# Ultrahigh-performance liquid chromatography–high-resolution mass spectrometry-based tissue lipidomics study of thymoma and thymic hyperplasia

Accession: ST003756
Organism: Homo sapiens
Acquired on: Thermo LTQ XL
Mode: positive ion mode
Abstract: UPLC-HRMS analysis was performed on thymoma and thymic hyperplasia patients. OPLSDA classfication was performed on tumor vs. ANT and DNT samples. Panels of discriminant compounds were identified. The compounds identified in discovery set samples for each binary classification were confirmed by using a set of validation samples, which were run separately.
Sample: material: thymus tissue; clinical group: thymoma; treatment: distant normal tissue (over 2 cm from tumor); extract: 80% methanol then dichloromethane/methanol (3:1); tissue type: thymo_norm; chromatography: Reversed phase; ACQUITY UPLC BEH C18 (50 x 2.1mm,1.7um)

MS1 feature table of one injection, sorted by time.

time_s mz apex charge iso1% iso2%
623 818.578 5.1e3 - - -
623 198.691 4.8e3 - - -
623 777.607 4.0e3 - - -
623 687.573 3.9e3 - - -
624 714.601 1.3e4 1 46 -
624 723.598 7.7e3 - - -
624 772.637 6.0e3 - - -
624 688.202 5.4e3 - - -
624 813.540 4.9e3 - - -
625 603.494 3.7e3 - - -
626 720.558 4.9e3 1 45 -
629 586.538 1.9e4 1 33 -
629 771.635 1.3e4 - - -
629 686.569 7.9e3 - - -
629 812.587 4.6e3 - - -
630 720.567 7.4e3 1 46 -
630 720.621 5.9e3 1 39 -
631 145.169 5.2e4 - - -
631 720.610 1.0e4 - - -
631 746.636 7.0e3 - - -
631 746.584 6.7e3 1 51 -
631 829.675 6.3e3 - - -
631 864.644 5.7e3 - - -
631 550.626 5.4e3 - - -
633 778.572 1.6e4 1 40 -
633 558.506 6.2e3 - - -
636 662.570 4.3e4 1 35 7
636 780.587 5.3e3 - - -
637 634.538 2.5e4 1 37 -
637 944.754 4.6e3 - - -
637 842.587 3.9e3 - - -
638 754.572 4.0e4 1 37 10
638 822.634 2.3e4 1 49 -
639 156.149 6.1e3 - - -
639 781.590 3.8e3 - - -
640 734.568 3.8e4 1 37 10
640 502.291 1.7e4 1 26 -
640 480.306 9.5e3 - - -
641 688.586 6.2e4 1 40 7
641 589.478 3.9e3 - - -
642 660.554 4.5e4 1 33 -
642 196.808 6.6e3 - - -
643 584.523 7.2e4 1 24 4
644 150.112 5.3e3 - - -
644 786.582 4.8e3 - - -
645 614.560 6.1e3 - - -
646 103.122 5.0e3 - - -
647 437.344 1.2e4 - - -
647 796.588 3.7e3 - - -
649 794.568 7.7e4 1 35 7
651 134.986 8.6e3 - - -
651 524.538 7.7e3 - - -
651 184.073 4.0e3 - - -
652 772.574 1.8e4 - - -
653 848.649 1.2e4 - - -
653 143.154 1.1e4 - - -
654 800.614 4.3e4 1 42 -
654 196.812 5.4e3 - - -
654 685.205 4.0e3 - - -
654 198.687 3.9e3 - - -
656 115.122 7.5e4 - - -
656 436.341 7.0e4 - - -
656 752.557 2.2e4 1 40 -
656 141.138 1.2e4 - - -
656 849.653 5.3e3 - - -
656 212.149 4.8e3 - - -
657 174.160 7.5e4 - - -
657 703.544 3.8e3 - - -
660 159.149 6.4e3 - - -
661 115.122 7.4e4 - - -
661 550.554 4.2e4 1 24 5
661 324.216 2.4e4 - - -
661 948.785 4.3e3 1 48 -
661 210.196 3.7e3 - - -
662 595.612 1.4e4 1 38 -
662 702.541 8.6e3 - - -
662 318.299 5.4e3 - - -
662 113.070 4.5e3 - - -
663 138.054 7.2e3 - - -
665 732.551 1.5e4 - - -
665 275.277 4.0e3 - - -
666 622.611 1.2e4 1 40 -
667 185.164 7.2e3 - - -
667 798.635 6.9e3 1 50 -
667 196.154 5.4e3 - - -
668 174.160 7.9e4 - - -
668 111.091 6.6e4 - - -
668 132.101 6.2e4 - - -
668 145.169 6.2e4 - - -
668 117.138 2.4e4 - - -
668 240.180 5.3e3 - - -
670 782.566 5.5e3 1 47 -
671 196.805 6.3e3 - - -
672 733.554 7.4e3 - - -
672 325.219 4.5e3 - - -
673 118.086 7.4e4 - - -
674 478.291 1.6e4 - - -
674 663.475 7.0e3 - - -
675 610.514 4.4e3 - - -
676 615.494 2.0e4 1 37 -
676 631.467 8.5e3 1 48 -
676 738.602 4.2e3 1 44 -
678 638.551 5.1e3 1 45 -
678 638.595 5.1e3 - - -
683 531.349 6.2e3 - - -
684 104.106 1.7e4 - - -
684 688.606 6.1e3 1 46 -
684 689.490 5.2e3 1 41 -
685 641.508 1.2e4 1 53 11
685 168.123 6.8e3 - - -
686 196.808 6.6e3 - - -
686 601.510 3.8e3 1 42 -
687 100.111 1.8e4 - - -
687 704.556 1.3e4 1 36 -
687 657.483 7.6e3 1 40 -
687 824.649 4.8e3 1 58 -
688 175.163 5.0e3 - - -
691 754.573 3.9e4 1 33 12
693 780.587 1.0e4 - - -
696 728.556 1.2e4 1 38 -
696 781.590 5.0e3 1 32 -
697 946.767 7.3e3 1 71 -
697 763.629 7.2e3 - - -
698 566.549 4.7e4 - - -
698 765.607 2.4e4 1 11 -
698 762.567 1.4e4 1 44 -
698 763.640 6.4e3 - - -
698 762.667 5.7e3 1 44 -
700 196.809 8.1e3 - - -
701 611.606 1.5e4 1 34 -
701 567.552 1.4e4 - - -
701 829.596 9.2e3 1 52 -
701 198.684 6.8e3 - - -
701 974.797 5.5e3 - - -
701 759.586 3.7e3 - - -
702 781.617 4.8e3 1 58 -
702 878.566 4.4e3 - - -
702 759.684 4.3e3 - - -
703 762.569 1.4e4 - - -
703 784.580 6.3e3 1 45 -
703 762.657 6.0e3 - - -
703 762.543 5.9e3 - - -
703 762.554 5.6e3 1 54 -
704 790.645 6.1e3 - - -
704 760.667 5.1e3 - - -
705 196.803 8.2e3 - - -
705 789.532 5.2e3 - - -
706 864.643 1.3e4 1 56 -
706 788.489 6.4e3 - - -
706 198.687 6.1e3 - - -
707 975.802 4.4e3 - - -
708 788.569 1.7e4 - - -
708 789.659 1.7e4 - - -
708 811.617 8.1e3 - - -
708 812.712 6.6e3 - - -
708 760.613 4.6e3 - - -
708 789.733 4.3e3 - - -
709 788.535 1.4e4 - - -
709 762.642 1.4e4 - - -
709 788.706 1.3e4 1 39 -
709 904.581 1.3e4 1 45 -
709 788.672 1.2e4 - - -
709 788.508 1.0e4 1 40 -
709 196.805 9.7e3 - - -
709 197.156 9.1e3 - - -
709 788.731 7.8e3 1 39 -
709 273.493 6.8e3 - - -
709 429.081 4.7e3 - - -
709 794.732 4.2e3 - - -
709 965.428 4.1e3 - - -
709 788.361 3.8e3 - - -
709 759.562 3.8e3 - - -
710 788.585 5.0e4 1 47 12
710 788.642 4.8e4 - - -
710 814.674 2.8e4 - - -
710 811.631 1.5e4 1 53 -
710 788.715 9.4e3 1 55 -
710 812.702 8.5e3 - - -
711 839.631 1.1e4 1 32 -
711 876.586 5.4e3 1 51 -
712 881.628 1.2e4 1 50 -
712 812.116 4.5e3 2 105 -
712 197.407 4.4e3 - - -
713 833.646 7.3e3 1 53 -
714 788.577 3.2e4 1 51 -
714 788.662 2.2e4 1 49 19
714 810.595 1.8e4 1 52 25
714 788.558 1.6e4 1 46 -
714 788.697 1.1e4 1 52 22
714 762.641 1.1e4 - - -
714 788.722 1.0e4 1 54 -
714 770.568 6.4e3 - - -
714 786.606 5.2e3 1 51 -
714 815.676 5.0e3 - - -
714 822.632 4.8e3 - - -
714 789.510 4.0e3 - - -
715 788.653 3.4e4 1 56 13
715 788.684 1.8e4 1 50 14
715 788.547 1.6e4 1 41 -
715 811.701 1.3e4 - - -
715 811.594 1.0e4 1 45 -
715 122.096 5.2e3 - - -
715 811.733 5.2e3 - - -
715 788.791 4.4e3 - - -
715 972.568 4.2e3 - - -
716 838.628 2.5e4 - - -
716 788.565 1.2e4 - - -
716 734.603 9.0e3 1 44 -
716 796.600 8.1e3 - - -
718 811.715 7.2e3 - - -
718 812.641 5.5e3 - - -
719 592.564 1.4e4 1 43 -
719 785.679 6.6e3 1 47 -
719 785.622 4.9e3 1 77 54
720 798.633 9.3e3 1 50 14
720 637.622 6.7e3 1 52 -
720 785.689 6.2e3 1 48 -
721 788.673 1.1e4 - - -
721 196.807 8.8e3 - - -
722 970.714 5.8e3 1 61 -
723 855.612 6.5e3 1 47 -
723 198.675 4.0e3 - - -
723 973.786 3.8e3 - - -
723 794.708 3.8e3 - - -
725 196.809 7.8e3 - - -
725 654.564 4.7e3 1 58 -
726 786.606 4.9e3 1 61 -
726 811.594 4.2e3 - - -
727 730.572 7.4e3 - - -
727 972.782 6.8e3 - - -
727 198.683 4.5e3 - - -
728 118.086 7.1e4 - - -
728 644.595 9.9e3 - - -
730 196.805 5.6e3 - - -
730 198.680 4.1e3 - - -
731 578.585 1.5e4 1 37 -
731 690.600 7.8e3 - - -
731 662.569 6.5e3 1 44 -
731 645.599 4.6e3 - - -
731 785.623 3.8e3 - - -
732 689.653 6.1e3 1 63 -
734 788.559 4.0e3 - - -
736 115.122 7.5e4 - - -
736 150.112 5.8e3 - - -
737 196.809 6.2e3 - - -
737 841.647 4.5e3 - - -
738 118.086 7.9e4 - - -
739 115.122 7.7e4 - - -
739 195.122 1.1e4 - - -
739 837.680 7.0e3 - - -
739 273.493 4.3e3 - - -
739 594.579 3.8e3 1 49 -
741 111.091 6.6e4 - - -
741 840.644 8.4e3 - - -
741 824.648 5.1e3 - - -
741 626.569 5.0e3 1 51 -
741 100.075 4.2e3 - - -
743 130.158 1.9e4 - - -
743 126.054 6.1e3 - - -
745 118.086 7.2e4 - - -
748 648.617 5.1e3 - - -
750 115.122 7.6e4 - - -
750 159.149 7.7e3 - - -
750 131.117 5.0e3 - - -
751 145.169 6.8e4 - - -
751 110.059 1.0e4 - - -
751 185.164 8.9e3 - - -
752 104.070 1.6e4 - - -
754 118.086 8.0e4 - - -
754 265.007 7.7e3 - - -
754 720.550 6.9e3 1 35 -
755 186.043 9.3e3 - - -
755 680.579 8.3e3 - - -
755 822.597 6.5e3 - - -
756 620.596 6.0e4 1 28 6
757 331.339 4.5e3 - - -
758 196.810 5.1e3 - - -
759 610.621 6.8e3 1 43 -
761 772.582 2.3e4 1 43 -
761 768.548 1.0e4 - - -
762 776.613 1.4e4 1 43 -
764 791.624 1.1e4 1 45 -
764 862.535 6.0e3 1 53 -
765 598.574 1.2e4 1 36 -
765 796.582 9.0e3 1 51 -
766 746.542 8.5e3 1 44 -
766 637.633 7.8e3 - - -
766 605.514 6.6e3 1 40 -
766 747.595 4.1e3 - - -
767 114.110 6.9e3 - - -
767 769.552 5.4e3 - - -
767 746.525 4.3e3 - - -
768 950.508 5.8e3 - - -
768 592.575 4.8e3 - - -
768 756.631 3.8e3 1 61 -
770 118.086 7.4e4 - - -
770 643.632 8.3e3 - - -
770 605.530 4.1e3 - - -
771 145.169 6.1e4 - - -
771 690.600 5.9e3 1 64 -
773 787.667 6.8e3 - - -
774 196.801 5.3e3 - - -
775 605.521 4.8e3 - - -
777 652.585 6.3e3 1 42 -
777 808.662 4.5e3 - - -
778 118.086 7.5e4 - - -
778 111.091 6.2e4 - - -
778 812.613 7.7e3 1 49 -
779 824.649 7.5e3 1 61 -
782 274.274 3.3e4 - - -
782 900.680 5.3e3 1 52 -
782 378.999 4.8e3 - - -
783 184.180 1.9e4 - - -
783 716.616 6.9e3 1 49 -
783 156.149 6.3e3 - - -
784 761.650 2.4e4 - - -
784 116.106 1.9e4 - - -
785 141.113 1.2e4 - - -
786 100.075 4.0e3 - - -
787 115.122 7.8e4 - - -
787 100.111 2.1e4 - - -
787 104.106 1.9e4 - - -
787 141.138 1.5e4 - - -
787 157.133 1.2e4 - - -
788 324.216 3.5e4 - - -
788 762.653 9.3e3 1 31 -
790 172.133 5.6e3 - - -
790 866.660 4.2e3 - - -
790 151.096 3.7e3 - - -
791 384.934 9.0e3 - - -
792 145.169 6.7e4 - - -
792 125.107 2.2e4 - - -
792 109.075 5.1e3 - - -
793 132.138 3.9e3 - - -
795 118.086 7.7e4 - - -
795 103.122 6.8e3 - - -
795 125.070 4.2e3 - - -
796 813.682 4.1e4 1 39 -
798 139.122 3.1e4 - - -
798 117.138 2.9e4 - - -
798 732.611 5.4e3 1 48 -
799 831.692 2.6e4 1 47 -
801 815.687 4.0e3 - - -
802 762.217 1.8e4 1 27 -
803 250.956 4.8e4 - - -
803 294.981 4.0e3 - - -
804 786.251 4.1e4 1 52 35
804 196.807 5.1e3 - - -
808 240.180 5.8e3 - - -
809 196.808 5.8e3 - - -
809 123.091 5.2e3 - - -
809 706.595 4.7e3 - - -
810 196.154 5.2e3 - - -
811 143.154 1.3e4 - - -
811 825.680 7.3e3 - - -
811 325.219 4.8e3 - - -
812 114.065 7.9e3 - - -
817 111.091 6.6e4 - - -
817 182.165 9.0e3 - - -
817 194.117 3.9e3 - - -
818 118.086 7.2e4 - - -
818 802.629 1.7e4 1 51 -
818 114.091 1.2e4 - - -
818 116.126 3.9e3 - - -
819 867.663 3.8e3 - - -
820 167.154 4.2e3 - - -
821 167.012 9.4e3 - - -
823 115.122 7.3e4 - - -
823 145.169 6.0e4 - - -
823 866.660 7.1e3 - - -
825 460.267 9.9e3 - - -
826 111.091 6.3e4 - - -
827 330.336 2.6e4 - - -
828 850.665 2.0e4 1 44 14
829 614.570 3.6e4 1 30 -
829 530.345 2.0e4 1 29 -
829 792.668 5.4e3 - - -
829 374.361 5.2e3 - - -
832 690.602 6.8e4 1 31 7
832 586.538 1.6e4 1 31 -
832 756.610 6.5e3 1 43 -
833 302.305 1.1e4 - - -
833 802.675 3.8e3 - - -
834 662.571 8.2e4 1 31 5
834 782.604 4.1e4 1 40 -
834 820.594 3.9e3 - - -
835 762.599 2.7e4 1 40 -
835 844.603 1.8e4 - - -
835 577.511 4.9e3 1 37 -
835 198.694 4.0e3 - - -
836 824.650 2.7e4 1 49 12
836 480.307 9.7e3 1 28 -
836 812.613 5.2e3 1 63 -
837 665.490 1.1e4 1 36 -
837 196.813 6.2e3 - - -
837 799.471 4.8e3 1 33 -
838 617.509 1.8e4 1 36 -
838 784.609 4.4e3 - - -
839 876.682 5.6e4 1 48 11
839 384.346 4.6e4 - - -
